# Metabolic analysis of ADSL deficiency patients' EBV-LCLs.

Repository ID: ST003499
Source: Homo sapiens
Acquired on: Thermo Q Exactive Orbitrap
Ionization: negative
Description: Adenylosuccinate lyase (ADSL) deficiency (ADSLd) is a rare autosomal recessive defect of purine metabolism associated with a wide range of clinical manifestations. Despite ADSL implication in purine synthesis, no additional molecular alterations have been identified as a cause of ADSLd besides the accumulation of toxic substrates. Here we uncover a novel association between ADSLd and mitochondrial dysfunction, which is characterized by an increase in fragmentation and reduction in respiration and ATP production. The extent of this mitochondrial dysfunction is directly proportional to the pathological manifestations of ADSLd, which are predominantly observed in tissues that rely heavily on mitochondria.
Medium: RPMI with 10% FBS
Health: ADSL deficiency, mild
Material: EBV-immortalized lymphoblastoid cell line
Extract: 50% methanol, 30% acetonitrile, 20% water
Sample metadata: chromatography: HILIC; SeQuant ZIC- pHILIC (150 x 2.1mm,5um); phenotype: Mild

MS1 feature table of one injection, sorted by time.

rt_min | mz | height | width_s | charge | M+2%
1.37 | 780.541 | 1.9e5 | 15 | 1 | -
1.37 | 892.573 | 1.8e5 | 16 | - | -
1.37 | 739.514 | 1.5e5 | 15 | - | -
1.37 | 736.532 | 1.2e5 | 20 | - | -
1.37 | 388.156 | 1.2e5 | 11 | - | -
1.37 | 311.223 | 1.2e5 | 11 | - | -
1.37 | 830.594 | 1.1e5 | 20 | - | -
1.37 | 114.936 | 1.1e5 | 18 | - | -
1.37 | 599.360 | 1.0e5 | 10 | - | -
1.39 | 213.186 | 2.5e5 | 14 | - | -
1.39 | 315.254 | 2.4e5 | 9 | - | -
1.39 | 717.529 | 2.3e5 | 24 | 1 | -
1.39 | 279.160 | 1.9e5 | 13 | - | -
1.39 | 239.129 | 1.7e5 | 26 | - | -
1.39 | 688.494 | 1.4e5 | 15 | - | -
1.39 | 313.239 | 1.4e5 | 11 | - | -
1.39 | 840.541 | 1.2e5 | 16 | 1 | -
1.39 | 852.578 | 1.0e5 | 18 | - | -
1.39 | 236.106 | 8.4e4 | 5 | - | -
1.39 | 307.157 | 7.7e4 | 6 | - | -
1.39 | 804.542 | 7.3e4 | 13 | - | -
1.41 | 806.557 | 4.3e5 | 21 | - | -
1.41 | 788.520 | 2.3e5 | 13 | - | -
1.41 | 832.572 | 2.2e5 | 15 | 1 | -
1.41 | 823.584 | 2.0e5 | 21 | - | -
1.41 | 269.140 | 1.8e5 | 20 | - | -
1.41 | 221.155 | 1.5e5 | 13 | - | -
1.41 | 207.139 | 1.5e5 | 13 | - | -
1.41 | 240.059 | 1.4e5 | 19 | - | -
1.41 | 291.161 | 8.5e4 | 8 | - | -
1.41 | 285.207 | 8.2e4 | 8 | - | -
1.41 | 325.166 | 7.8e4 | 5 | - | -
1.41 | 481.247 | 7.0e4 | 11 | - | -
1.41 | 807.597 | 6.6e4 | 11 | - | -
1.41 | 771.575 | 6.2e4 | 10 | - | -
1.43 | 239.060 | 5.7e5 | 20 | - | -
1.43 | 253.145 | 5.4e5 | 9 | 1 | -
1.43 | 599.322 | 3.7e5 | 11 | 1 | -
1.43 | 311.187 | 3.5e5 | 8 | - | -
1.43 | 193.100 | 3.2e5 | 6 | - | -
1.43 | 223.029 | 1.7e5 | 24 | - | -
1.43 | 735.532 | 1.7e5 | 14 | - | -
1.43 | 778.565 | 1.6e5 | 21 | - | -
1.43 | 835.593 | 1.3e5 | 25 | - | -
1.43 | 816.541 | 1.3e5 | 20 | 1 | -
1.43 | 169.123 | 1.1e5 | 19 | - | -
1.43 | 616.472 | 1.1e5 | 18 | - | -
1.43 | 875.623 | 9.0e4 | 21 | - | -
1.43 | 183.139 | 7.9e4 | 9 | - | -
1.43 | 197.155 | 7.7e4 | 11 | - | -
1.43 | 524.300 | 7.3e4 | 8 | - | -
1.43 | 597.305 | 7.0e4 | 6 | - | -
1.43 | 267.161 | 6.3e4 | 11 | - | -
1.45 | 458.240 | 3.8e5 | 18 | 1 | -
1.45 | 431.220 | 3.7e5 | 13 | 1 | 28
1.45 | 211.134 | 3.3e5 | 14 | - | -
1.45 | 205.160 | 3.1e5 | 16 | - | -
1.45 | 209.095 | 2.4e5 | 8 | - | -
1.45 | 498.290 | 2.1e5 | 8 | 1 | -
1.45 | 329.234 | 1.9e5 | 10 | - | -
1.45 | 393.229 | 1.8e5 | 13 | - | -
1.45 | 482.255 | 1.6e5 | 15 | 2 | -
1.45 | 761.549 | 1.4e5 | 15 | 1 | -
1.45 | 135.066 | 1.3e5 | 10 | - | -
1.45 | 213.150 | 1.3e5 | 10 | - | -
1.45 | 287.223 | 1.2e5 | 8 | - | -
1.45 | 427.235 | 7.6e4 | 6 | - | -
1.45 | 353.128 | 7.4e4 | 8 | - | -
1.45 | 311.151 | 6.3e4 | 13 | - | -
1.47 | 464.315 | 2.0e5 | 11 | - | -
1.47 | 199.134 | 1.9e5 | 23 | - | -
1.47 | 582.342 | 1.7e5 | 11 | - | -
1.47 | 417.227 | 1.2e5 | 8 | - | -
1.47 | 462.300 | 1.0e5 | 10 | - | -
1.47 | 411.240 | 9.0e4 | 10 | - | -
1.47 | 249.032 | 8.4e4 | 5 | - | -
1.47 | 492.347 | 7.8e4 | 9 | - | -
1.47 | 207.087 | 6.6e4 | 8 | - | -
1.49 | 480.310 | 3.8e5 | 11 | 1 | -
1.49 | 125.900 | 3.0e5 | 21 | - | -
1.49 | 436.284 | 2.2e5 | 11 | - | -
1.49 | 273.135 | 2.0e5 | 16 | - | -
1.49 | 478.295 | 1.5e5 | 11 | - | -
1.49 | 729.344 | 1.4e5 | 5 | - | -
1.49 | 209.118 | 1.1e5 | 11 | - | -
1.49 | 282.099 | 9.3e4 | 22 | - | -
1.49 | 92.026 | 5.8e4 | 10 | - | -
1.51 | 584.358 | 2.3e5 | 13 | 1 | -
1.51 | 339.182 | 1.5e5 | 11 | - | -
1.51 | 153.092 | 1.3e5 | 43 | - | -
1.51 | 540.332 | 9.3e4 | 6 | - | -
1.51 | 166.041 | 8.9e4 | 31 | - | -
1.51 | 452.279 | 8.0e4 | 8 | - | -
1.51 | 167.038 | 7.7e4 | 9 | - | -
1.53 | 556.327 | 3.9e5 | 11 | 1 | -
1.53 | 185.118 | 2.0e5 | 10 | - | -
1.53 | 448.307 | 1.4e5 | 9 | - | -
1.53 | 317.161 | 1.0e5 | 9 | - | -
1.53 | 193.087 | 8.8e4 | 18 | - | -
1.53 | 355.177 | 7.7e4 | 9 | - | -
1.56 | 195.103 | 8.9e4 | 19 | - | -
1.58 | 229.108 | 2.0e5 | 10 | - | -
1.58 | 181.087 | 1.1e5 | 29 | - | -
1.58 | 329.161 | 9.2e4 | 14 | - | -
1.58 | 197.118 | 7.9e4 | 9 | - | -
1.60 | 341.281 | 1.6e5 | 5 | - | -
1.60 | 183.103 | 1.6e5 | 11 | - | -
1.60 | 239.093 | 1.5e5 | 14 | - | -
1.60 | 130.931 | 1.2e5 | 90 | - | -
1.60 | 257.140 | 1.0e5 | 18 | - | -
1.60 | 260.129 | 1.0e5 | 26 | - | -
1.60 | 151.076 | 9.2e4 | 14 | - | -
1.60 | 328.156 | 5.9e4 | 6 | - | -
1.62 | 215.093 | 5.7e5 | 8 | - | -
1.62 | 185.082 | 4.5e5 | 10 | - | -
1.62 | 199.098 | 2.2e5 | 13 | - | -
1.62 | 257.103 | 2.0e5 | 11 | - | -
1.62 | 269.103 | 1.7e5 | 14 | - | -
1.62 | 285.135 | 1.6e5 | 23 | - | -
1.62 | 197.082 | 1.4e5 | 11 | - | -
1.62 | 315.182 | 1.3e5 | 5 | - | -
1.62 | 173.118 | 1.2e5 | 18 | - | -
1.62 | 301.166 | 1.2e5 | 13 | - | -
1.62 | 386.183 | 1.1e5 | 15 | - | -
1.62 | 229.145 | 1.1e5 | 15 | - | -
1.62 | 201.113 | 1.0e5 | 16 | - | -
1.62 | 213.114 | 9.7e4 | 18 | - | -
1.62 | 253.108 | 9.4e4 | 11 | - | -
1.62 | 245.140 | 9.3e4 | 6 | - | -
1.62 | 330.172 | 8.9e4 | 30 | - | -
1.62 | 163.077 | 8.1e4 | 13 | - | -
1.62 | 123.045 | 8.0e4 | 29 | - | -
1.62 | 293.140 | 6.7e4 | 8 | - | -
1.62 | 137.061 | 6.6e4 | 15 | - | -
1.62 | 264.161 | 6.4e4 | 27 | - | -
1.62 | 209.082 | 6.2e4 | 20 | - | -
1.62 | 97.066 | 5.2e4 | 6 | - | -
1.64 | 201.077 | 6.3e5 | 6 | - | -
1.64 | 245.103 | 5.7e5 | 5 | - | -
1.64 | 186.114 | 4.9e5 | 8 | - | -
1.64 | 199.061 | 3.8e5 | 5 | - | -
1.64 | 231.088 | 3.4e5 | 6 | - | -
1.64 | 170.082 | 3.1e5 | 6 | - | -
1.64 | 213.077 | 3.1e5 | 10 | - | -
1.64 | 243.088 | 3.1e5 | 11 | - | -
1.64 | 227.093 | 2.9e5 | 10 | - | -
1.64 | 158.082 | 2.7e5 | 8 | - | -
1.64 | 241.108 | 2.5e5 | 11 | - | -
1.64 | 271.119 | 2.4e5 | 13 | - | -
1.64 | 259.119 | 2.3e5 | 11 | - | -
1.64 | 187.098 | 2.1e5 | 9 | - | -
1.64 | 227.129 | 2.1e5 | 13 | - | -
1.64 | 233.103 | 2.1e5 | 5 | - | -
1.64 | 273.098 | 2.1e5 | 14 | - | -
1.64 | 287.114 | 2.0e5 | 9 | - | -
1.64 | 255.088 | 1.9e5 | 8 | - | -
1.64 | 313.130 | 1.9e5 | 6 | - | -
1.64 | 243.124 | 1.9e5 | 25 | - | -
1.64 | 203.093 | 1.8e5 | 6 | - | -
1.64 | 215.056 | 1.8e5 | 24 | - | -
1.64 | 211.061 | 1.8e5 | 5 | - | -
1.64 | 311.114 | 1.7e5 | 11 | - | -
1.64 | 283.119 | 1.7e5 | 14 | - | -
1.64 | 226.109 | 1.7e5 | 8 | - | -
1.64 | 259.083 | 1.7e5 | 9 | - | -
1.64 | 183.066 | 1.6e5 | 6 | - | -
1.64 | 227.104 | 1.5e5 | 5 | - | -
1.64 | 301.130 | 1.5e5 | 15 | - | -
1.64 | 217.072 | 1.5e5 | 11 | - | -
1.64 | 211.098 | 1.5e5 | 15 | - | -
1.64 | 173.082 | 1.5e5 | 19 | - | -
1.64 | 217.108 | 1.5e5 | 5 | - | -
1.64 | 241.145 | 1.4e5 | 26 | - | -
1.64 | 255.124 | 1.4e5 | 19 | - | -
1.64 | 241.072 | 1.3e5 | 18 | - | -
1.64 | 297.135 | 1.3e5 | 20 | - | -
1.64 | 299.150 | 1.3e5 | 31 | - | -
1.64 | 315.146 | 1.3e5 | 16 | - | -
1.64 | 172.098 | 1.3e5 | 5 | - | -
1.64 | 215.129 | 1.3e5 | 20 | - | -
1.64 | 283.155 | 1.2e5 | 23 | - | -
1.64 | 219.088 | 1.2e5 | 9 | - | -
1.64 | 225.077 | 1.2e5 | 11 | - | -
1.64 | 329.125 | 1.2e5 | 10 | - | -
1.64 | 275.114 | 1.2e5 | 6 | - | -
1.64 | 289.130 | 1.2e5 | 16 | - | -
1.64 | 285.098 | 1.2e5 | 13 | - | -
1.64 | 299.114 | 1.2e5 | 18 | - | -
1.64 | 287.150 | 1.2e5 | 11 | - | -
1.64 | 125.061 | 1.1e5 | 10 | - | -
1.64 | 327.146 | 1.1e5 | 11 | - | -
1.64 | 223.109 | 1.1e5 | 10 | - | -
1.64 | 225.113 | 1.1e5 | 16 | - | -
1.64 | 267.124 | 1.1e5 | 13 | - | -
1.64 | 203.056 | 1.0e5 | 16 | - | -
1.64 | 327.109 | 1.0e5 | 13 | - | -
1.64 | 317.125 | 9.4e4 | 10 | - | -
1.64 | 167.071 | 9.2e4 | 37 | - | -
1.64 | 198.077 | 9.0e4 | 5 | - | -
1.64 | 153.056 | 8.8e4 | 28 | - | -
1.64 | 303.109 | 8.4e4 | 6 | - | -
1.64 | 212.093 | 8.4e4 | 8 | - | -
1.64 | 271.083 | 8.3e4 | 20 | - | -
1.64 | 224.093 | 7.9e4 | 8 | - | -
1.64 | 159.103 | 7.8e4 | 29 | - | -
1.64 | 325.166 | 7.6e4 | 8 | - | -
1.64 | 315.109 | 7.1e4 | 9 | - | -
1.64 | 254.104 | 5.1e4 | 11 | - | -
1.66 | 143.916 | 5.4e5 | 24 | - | -
1.66 | 156.067 | 4.7e5 | 8 | - | -
1.66 | 178.051 | 4.7e5 | 5 | 1 | -
1.66 | 188.093 | 4.5e5 | 15 | - | -
1.66 | 187.061 | 3.4e5 | 15 | - | -
1.66 | 244.119 | 3.0e5 | 14 | - | -
1.66 | 229.072 | 2.5e5 | 14 | - | -
1.66 | 175.061 | 2.2e5 | 22 | - | -
1.66 | 142.051 | 2.0e5 | 38 | - | -
1.66 | 242.104 | 2.0e5 | 18 | - | -
1.66 | 189.077 | 2.0e5 | 18 | - | -
1.66 | 99.926 | 1.8e5 | 33 | - | -
1.66 | 310.130 | 1.7e5 | 9 | - | -
1.66 | 185.046 | 1.5e5 | 19 | - | -
1.66 | 307.112 | 1.3e5 | 15 | - | -
1.66 | 119.035 | 1.1e5 | 40 | - | -
1.66 | 166.051 | 1.1e5 | 29 | - | -
1.66 | 240.088 | 1.1e5 | 20 | - | -
1.66 | 186.077 | 1.1e5 | 10 | - | -
1.66 | 240.124 | 1.1e5 | 18 | - | -
1.66 | 155.035 | 1.0e5 | 17 | - | -
1.66 | 234.099 | 8.0e4 | 8 | - | -
1.66 | 169.051 | 6.8e4 | 18 | - | -
1.66 | 154.051 | 6.7e4 | 10 | - | -
1.68 | 176.039 | 5.8e5 | 8 | 1 | -
1.68 | 247.083 | 2.1e5 | 8 | - | -
1.68 | 97.030 | 8.6e4 | 37 | - | -
1.68 | 201.088 | 7.8e4 | 6 | - | -
1.68 | 111.009 | 7.5e4 | 23 | - | -
1.68 | 174.077 | 7.4e4 | 18 | - | -
1.70 | 164.035 | 2.5e5 | 29 | - | -
1.70 | 303.233 | 1.7e5 | 63 | - | -
1.70 | 191.083 | 1.7e5 | 6 | - | -
1.70 | 94.993 | 1.1e5 | 15 | - | -
1.70 | 123.057 | 1.1e5 | 24 | - | -
1.70 | 116.035 | 1.0e5 | 42 | - | -
1.70 | 205.072 | 9.8e4 | 9 | - | -
1.70 | 124.040 | 8.3e4 | 20 | - | -
1.70 | 220.083 | 8.3e4 | 18 | - | -
1.70 | 88.004 | 7.2e4 | 29 | - | -
1.73 | 165.019 | 6.0e5 | 61 | 1 | -
1.73 | 140.072 | 5.2e5 | 25 | - | -
1.73 | 147.030 | 3.5e5 | 20 | - | -
1.73 | 184.062 | 3.3e5 | 23 | - | -
1.73 | 193.072 | 2.7e5 | 21 | - | -
1.73 | 125.900 | 2.5e5 | 10 | - | -
1.73 | 213.054 | 8.8e4 | 6 | - | -
1.73 | 120.046 | 7.8e4 | 31 | - | -
1.73 | 214.833 | 6.4e4 | 9 | - | -
1.73 | 96.960 | 5.7e4 | 21 | - | -
1.73 | 170.046 | 5.3e4 | 16 | - | -
1.73 | 103.015 | 5.1e4 | 11 | - | -
1.75 | 281.099 | 8.0e4 | 8 | - | -
1.75 | 189.041 | 7.4e4 | 16 | - | -
1.75 | 147.066 | 6.8e4 | 28 | - | -
1.77 | 90.971 | 6.1e5 | 24 | - | -
1.77 | 161.046 | 2.4e5 | 28 | - | -
1.77 | 170.102 | 2.3e5 | 21 | - | -
1.77 | 100.004 | 5.9e4 | 26 | - | -
1.79 | 134.895 | 2.2e5 | 9 | - | -
1.79 | 117.929 | 1.7e5 | 9 | - | -
1.79 | 194.869 | 9.4e4 | 13 | - | -
1.79 | 114.935 | 7.8e4 | 9 | - | -
1.79 | 84.991 | 6.7e4 | 15 | - | -
1.79 | 146.046 | 6.6e4 | 16 | - | -
1.81 | 125.900 | 3.5e5 | 9 | - | -
1.81 | 203.834 | 7.5e4 | 10 | - | -
1.83 | 136.863 | 8.4e4 | 13 | - | -
1.83 | 196.867 | 8.0e4 | 10 | - | -
1.83 | 192.034 | 7.7e4 | 10 | - | -
1.83 | 99.082 | 5.6e4 | 13 | - | -
1.83 | 212.835 | 4.9e4 | 10 | - | -
1.85 | 156.943 | 1.3e5 | 25 | - | -
1.85 | 205.832 | 6.5e4 | 13 | - | -
1.85 | 102.020 | 4.9e4 | 13 | - | -
1.87 | 222.915 | 6.6e4 | 15 | - | -
1.87 | 222.765 | 5.5e4 | 11 | - | -
1.89 | 118.051 | 1.1e5 | 23 | - | -
1.89 | 190.072 | 1.1e5 | 23 | - | -
1.91 | 193.052 | 7.3e4 | 28 | - | -
1.91 | 459.244 | 7.1e4 | 25 | - | -
1.91 | 213.150 | 5.0e4 | 18 | - | -
1.96 | 242.176 | 9.5e4 | 16 | - | -
1.96 | 339.182 | 5.9e4 | 23 | - | -
1.96 | 315.145 | 5.3e4 | 16 | - | -
1.96 | 475.171 | 5.2e4 | 16 | - | -
1.98 | 325.156 | 6.6e4 | 19 | - | -
1.98 | 393.229 | 6.3e4 | 19 | - | -
1.98 | 173.118 | 5.6e4 | 15 | - | -
2.00 | 104.987 | 8.9e4 | 17 | - | -
2.00 | 72.009 | 6.7e4 | 21 | - | -
2.00 | 207.139 | 6.2e4 | 18 | - | -
2.00 | 860.604 | 5.4e4 | 11 | - | -
2.00 | 342.135 | 5.3e4 | 21 | - | -
2.02 | 98.949 | 8.3e4 | 9 | - | -
2.02 | 207.012 | 7.2e4 | 10 | - | -
2.02 | 76.988 | 6.8e4 | 13 | - | -
2.02 | 257.140 | 5.0e4 | 9 | - | -
2.04 | 89.043 | 6.6e4 | 15 | - | -
2.04 | 281.003 | 5.2e4 | 23 | - | -
2.04 | 172.024 | 5.1e4 | 35 | - | -
2.06 | 305.176 | 9.4e4 | 12 | - | -
2.06 | 273.135 | 6.6e4 | 9 | - | -
2.06 | 480.310 | 5.6e4 | 21 | - | -
2.06 | 121.066 | 5.1e4 | 17 | - | -
2.08 | 219.186 | 1.2e5 | 10 | - | -
2.08 | 141.924 | 6.9e4 | 10 | - | -
2.08 | 160.949 | 6.2e4 | 30 | - | -
2.08 | 127.015 | 5.9e4 | 28 | - | -
2.10 | 254.104 | 6.1e4 | 9 | - | -
2.10 | 223.098 | 5.3e4 | 5 | - | -
2.12 | 84.991 | 5.7e4 | 5 | - | -
2.14 | 253.108 | 8.1e4 | 22 | - | -
2.14 | 108.046 | 6.0e4 | 21 | - | -
2.16 | 141.092 | 1.8e5 | 310 | - | -
2.16 | 92.996 | 9.3e4 | 31 | - | -
2.16 | 139.007 | 6.4e4 | 22 | - | -
2.16 | 134.895 | 6.1e4 | 12 | - | -
2.19 | 129.056 | 5.8e5 | 11 | - | -
2.19 | 75.002 | 4.2e5 | 12 | - | -
2.19 | 202.109 | 2.3e5 | 9 | - | -
2.19 | 170.090 | 6.7e4 | 15 | - | -
2.19 | 128.072 | 6.3e4 | 26 | - | -
2.19 | 328.156 | 6.2e4 | 14 | - | -
2.19 | 261.114 | 6.0e4 | 12 | - | -
2.19 | 285.135 | 5.6e4 | 19 | - | -
2.19 | 221.155 | 5.2e4 | 24 | - | -
2.21 | 125.900 | 3.4e5 | 22 | - | -
2.21 | 114.936 | 2.4e5 | 9 | - | -
2.21 | 137.024 | 1.1e5 | 30 | - | -
2.21 | 207.830 | 8.7e4 | 15 | - | -
2.21 | 217.108 | 6.6e4 | 9 | - | -
2.21 | 97.041 | 6.5e4 | 14 | - | -
2.21 | 235.121 | 6.3e4 | 12 | - | -
2.21 | 77.014 | 4.9e4 | 21 | - | -
2.23 | 196.867 | 2.6e5 | 26 | - | -
2.23 | 122.968 | 2.2e5 | 116 | - | -
2.23 | 203.834 | 1.6e5 | 21 | - | -
2.23 | 330.172 | 1.1e5 | 24 | - | -
2.23 | 290.988 | 7.2e4 | 14 | - | -
2.23 | 239.112 | 6.1e4 | 15 | - | -
2.23 | 147.066 | 5.8e4 | 9 | - | -
2.23 | 308.170 | 5.3e4 | 11 | - | -
2.25 | 219.186 | 1.5e5 | 11 | - | -
2.25 | 134.865 | 1.4e5 | 22 | - | -
2.25 | 135.971 | 1.1e5 | 26 | - | -
2.25 | 139.023 | 1.0e5 | 7 | - | -
2.25 | 113.036 | 8.3e4 | 11 | - | -
2.25 | 136.863 | 7.6e4 | 16 | - | -
2.25 | 204.913 | 7.5e4 | 7 | - | -
2.25 | 201.113 | 6.0e4 | 17 | - | -
2.25 | 99.082 | 5.6e4 | 10 | - | -
2.25 | 146.966 | 5.2e4 | 16 | - | -
2.27 | 105.936 | 6.1e5 | 52 | - | -
2.27 | 75.015 | 2.8e5 | 7 | - | -
2.27 | 205.832 | 1.8e5 | 19 | - | -
2.27 | 120.067 | 9.6e4 | 69 | - | -
2.27 | 312.915 | 8.7e4 | 15 | - | -
2.27 | 75.062 | 6.2e4 | 22 | - | -
2.29 | 75.016 | 3.6e5 | 5 | - | -
2.29 | 192.067 | 3.2e5 | 6 | - | -
2.29 | 107.934 | 2.7e5 | 63 | - | -
2.29 | 294.904 | 2.3e5 | 16 | - | -
2.29 | 74.991 | 2.2e5 | 9 | - | -
2.29 | 180.813 | 1.7e5 | 19 | - | -
2.29 | 115.001 | 1.7e5 | 27 | - | -
2.29 | 231.087 | 1.4e5 | 12 | - | -
2.29 | 75.027 | 1.3e5 | 16 | - | -
2.29 | 171.012 | 1.1e5 | 9 | - | -
2.29 | 136.048 | 9.7e4 | 6 | - | -
2.29 | 159.030 | 9.7e4 | 12 | - | -
2.29 | 162.903 | 8.7e4 | 4 | - | -
2.29 | 179.071 | 7.2e4 | 9 | - | -
2.29 | 252.169 | 7.1e4 | 17 | - | -
2.29 | 217.083 | 7.0e4 | 14 | - | -
2.31 | 194.906 | 4.6e5 | 20 | - | -
2.31 | 178.051 | 2.0e5 | 12 | - | -
2.31 | 334.897 | 1.9e5 | 20 | - | -
2.31 | 400.869 | 1.7e5 | 12 | - | -
2.31 | 219.107 | 1.6e5 | 12 | - | -
2.31 | 207.103 | 1.5e5 | 55 | - | -
2.31 | 249.171 | 1.1e5 | 111 | - | -
2.31 | 195.906 | 1.1e5 | 12 | - | -
2.31 | 172.040 | 1.1e5 | 5 | - | -
2.31 | 186.974 | 1.0e5 | 12 | - | -
2.31 | 179.035 | 9.0e4 | 5 | - | -
2.31 | 114.902 | 8.5e4 | 19 | - | -
2.31 | 186.114 | 6.8e4 | 9 | - | -
2.31 | 203.056 | 5.2e4 | 7 | - | -
2.33 | 170.997 | 5.0e5 | 54 | - | -
2.33 | 176.039 | 2.2e5 | 14 | - | -
2.33 | 222.765 | 1.2e5 | 10 | - | -
